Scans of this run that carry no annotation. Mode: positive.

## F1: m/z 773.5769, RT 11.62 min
* 407.2211|83
* 421.2388|50
* 494.2678|153
* 495.2756|964
* 773.5764|999

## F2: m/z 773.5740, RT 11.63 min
* 378.2336|37
* 494.2684|116
* 495.2758|834
* 773.5764|999

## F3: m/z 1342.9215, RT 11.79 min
* 91.9032|45
* 383.1408|185
* 439.2040|382
* 495.2658|999
* 551.3278|551
* 607.3912|516
* 663.3412|47
* 663.4530|826

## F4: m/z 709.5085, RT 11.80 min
* 328.0793|68
* 383.1394|154
* 384.1445|234
* 403.9681|67
* 439.2046|267
* 440.2076|368
* 495.2669|421
* 496.2693|999
* 497.2737|64
* 498.2773|107
* 551.3279|133
* 552.3315|511
* 554.3348|86
* 607.3892|97
* 608.3947|607
* 609.3998|85
* 610.4027|67
* 664.4558|539

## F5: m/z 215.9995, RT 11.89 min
* 87.9771|999
* 123.0800|51
* 173.9888|524
* 175.0344|59

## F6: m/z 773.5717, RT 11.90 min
* 229.1235|50
* 377.2294|42
* 378.2346|61
* 407.2246|55
* 421.2407|58
* 466.2339|51
* 494.2668|172
* 495.2756|999
* 773.5733|987

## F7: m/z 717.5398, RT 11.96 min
* 89.8922|16
* 181.1403|20
* 240.8508|21
* 321.1672|195
* 349.1990|393
* 562.1463|23
* 717.5424|999

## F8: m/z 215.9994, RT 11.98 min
* 87.9771|999
* 173.9888|640

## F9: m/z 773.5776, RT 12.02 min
* 407.2206|69
* 421.2399|59
* 466.2339|43
* 494.2654|105
* 495.2756|935
* 773.5737|999

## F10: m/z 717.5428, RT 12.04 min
* 321.1676|630
* 349.1985|204
* 717.5427|999

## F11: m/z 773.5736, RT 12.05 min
* 421.2364|73
* 494.2642|114
* 495.2757|999
* 773.5750|982

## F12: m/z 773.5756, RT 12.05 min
* 407.2230|53
* 421.2372|40
* 494.2694|139
* 495.2755|999
* 773.5732|902

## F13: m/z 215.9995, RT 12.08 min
* 87.9771|999
* 123.0805|41
* 173.9887|711
* 175.0345|46

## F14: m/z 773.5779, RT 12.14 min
* 407.2234|56
* 494.2701|148
* 495.2752|999
* 773.5733|944

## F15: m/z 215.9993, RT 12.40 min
* 87.9770|999
* 173.9886|633
* 175.0340|47

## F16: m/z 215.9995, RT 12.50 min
* 87.9771|999
* 173.9888|710

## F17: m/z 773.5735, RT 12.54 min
* 407.2224|67
* 494.2674|155
* 495.2760|999
* 773.5723|974

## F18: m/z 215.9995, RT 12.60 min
* 87.9771|999
* 173.9887|639
* 175.0338|41

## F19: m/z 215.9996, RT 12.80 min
* 87.9771|999
* 173.9888|633

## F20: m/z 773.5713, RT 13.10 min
* 407.2222|51
* 421.2419|47
* 422.2454|43
* 466.2397|41
* 494.2667|156
* 495.2754|999
* 773.5711|808

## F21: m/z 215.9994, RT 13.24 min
* 87.9771|999
* 123.0803|45
* 173.9885|637

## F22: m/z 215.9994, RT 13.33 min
* 87.9772|999
* 173.9890|680

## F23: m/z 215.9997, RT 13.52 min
* 87.9772|999
* 173.9889|692
* 175.0348|43

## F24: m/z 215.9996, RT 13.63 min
* 87.9771|999
* 173.9888|642

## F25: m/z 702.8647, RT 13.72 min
* 90.9768|362
* 158.9643|478
* 226.9518|999
* 294.9389|63
* 362.9270|184
* 430.9150|56

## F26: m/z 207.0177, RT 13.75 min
* 115.9642|999
* 116.9720|70
* 133.9747|386
* 156.9909|106
* 165.9911|79
* 184.0017|144

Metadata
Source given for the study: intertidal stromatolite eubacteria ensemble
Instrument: Q Exactive
Preparation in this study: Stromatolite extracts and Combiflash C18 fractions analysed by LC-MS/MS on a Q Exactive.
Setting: intertidal pool
Project: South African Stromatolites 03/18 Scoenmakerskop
